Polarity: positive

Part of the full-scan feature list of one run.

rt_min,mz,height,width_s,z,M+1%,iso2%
15.42,146.988,3.0e1,5,-,-,-
15.42,675.668,1.5e1,6,-,-,-
15.43,602.579,3.7e1,7,-,-,-
15.43,582.602,3.4e1,5,-,-,-
15.43,678.700,2.1e1,5,-,-,-
15.43,674.657,1.9e1,7,-,-,-
15.43,656.631,1.6e1,6,-,-,-
15.43,633.639,1.3e1,4,-,-,-
15.44,546.508,3.0e1,10,-,-,-
15.44,313.913,2.1e1,4,-,-,-
15.44,525.524,2.0e1,9,-,-,-
15.44,302.915,1.8e1,4,-,-,-
15.44,689.674,1.1e1,3,-,-,-
15.44,102.512,6.5e0,4,-,-,-
15.45,592.579,4.7e1,3,-,-,-
15.45,522.505,4.0e1,5,-,-,-
15.45,560.515,2.5e1,3,-,-,-
15.45,563.540,2.1e1,5,-,-,-
15.45,511.517,1.5e1,3,-,-,-
15.45,631.604,1.5e1,6,-,-,-
15.45,301.146,9.1e0,8,-,-,-
15.46,145.959,4.3e1,9,-,-,-
15.46,638.666,2.3e1,6,-,-,-
15.46,528.556,1.4e1,5,-,-,-
15.46,343.831,9.1e0,4,-,-,-
15.47,284.917,4.1e1,9,-,-,-
15.47,649.640,1.8e1,4,-,-,-
15.47,645.599,1.6e1,6,-,-,-
15.47,100.957,1.6e1,6,-,-,-
15.47,102.128,1.4e1,4,-,-,-
15.47,521.486,1.4e1,4,-,-,-
15.47,538.541,4.5e1,5,-,-,-
15.47,540.542,3.6e1,4,-,-,-
15.47,508.493,3.3e1,16,-,-,-
15.47,618.610,3.3e1,15,-,-,-
15.47,302.901,1.6e1,10,-,-,-
15.47,149.031,1.0e1,6,-,-,-
15.47,722.751,7.1e0,5,-,-,-
15.48,552.557,4.6e1,9,-,-,-
15.48,648.646,4.0e1,5,-,-,-
15.48,622.623,3.9e1,4,-,-,-
15.48,140.968,3.2e1,6,-,-,-
15.48,241.890,2.6e1,4,-,-,-
15.48,670.644,1.5e1,3,-,-,-
15.48,559.499,1.4e1,3,-,-,-
15.48,595.622,1.3e1,4,-,-,-
15.48,500.513,1.0e1,3,-,-,-
15.49,520.502,2.7e1,6,-,-,-
15.49,453.794,2.5e1,13,-,-,-
15.49,657.630,1.0e1,5,-,-,-
15.49,125.972,7.6e0,7,-,-,-
15.49,813.201,7.1e0,4,-,-,-
15.50,244.894,1.4e1,7,-,-,-
15.50,125.976,1.1e1,3,-,-,-
15.51,604.589,4.5e1,6,-,-,-
15.51,554.568,3.5e1,8,-,-,-
15.51,575.541,2.3e1,4,-,-,-
15.51,591.561,2.1e1,5,-,-,-
15.51,286.917,2.1e1,10,-,-,-
15.51,589.543,1.6e1,4,-,-,-
15.51,147.954,1.1e1,5,-,-,-
15.51,495.863,9.1e0,5,-,-,-
15.52,568.593,3.8e1,5,-,-,-
15.52,245.884,3.4e1,8,-,-,-
15.52,506.489,2.5e1,5,-,-,-
15.52,633.627,2.5e1,5,-,-,-
15.52,688.675,2.0e1,6,-,-,-
15.52,558.515,1.8e1,3,-,-,-
15.53,588.549,3.4e1,6,-,-,-
15.53,565.556,3.2e1,10,-,-,-
15.53,546.497,2.8e1,6,-,-,-
15.53,581.578,1.6e1,3,-,-,-
15.53,182.197,1.5e1,5,-,-,-
15.53,167.991,1.2e1,9,-,-,-
15.53,582.607,3.4e1,10,1,38,-
15.53,622.641,3.3e1,5,-,-,-
15.53,593.595,2.8e1,7,-,-,-
15.53,587.536,1.6e1,3,-,-,-
15.53,716.716,9.6e0,3,-,-,-
15.53,732.746,7.1e0,5,-,-,-
15.54,551.544,3.4e1,16,-,-,-
15.54,603.558,1.5e1,4,-,-,-
15.54,246.890,1.1e1,5,-,-,-
15.54,172.992,8.1e0,5,-,-,-
15.54,217.109,6.1e0,5,-,-,-
15.54,124.088,5.1e0,4,-,-,-
15.55,186.991,4.4e1,3,-,-,-
15.55,596.612,4.1e1,3,-,-,-
15.55,526.539,4.0e1,7,-,-,-
15.55,534.507,3.9e1,7,-,-,-
15.55,616.579,3.3e1,4,-,-,-
15.55,652.674,2.6e1,8,-,-,-
15.55,480.451,1.4e1,5,-,-,-
15.55,741.718,6.1e0,4,-,-,-
15.56,241.895,1.9e1,5,-,-,-
15.56,102.093,1.2e1,6,-,-,-
15.56,543.571,9.1e0,6,-,-,-
15.57,602.581,2.9e1,4,-,-,-
15.57,706.711,1.2e1,3,-,-,-
15.58,646.627,3.2e1,11,-,-,-
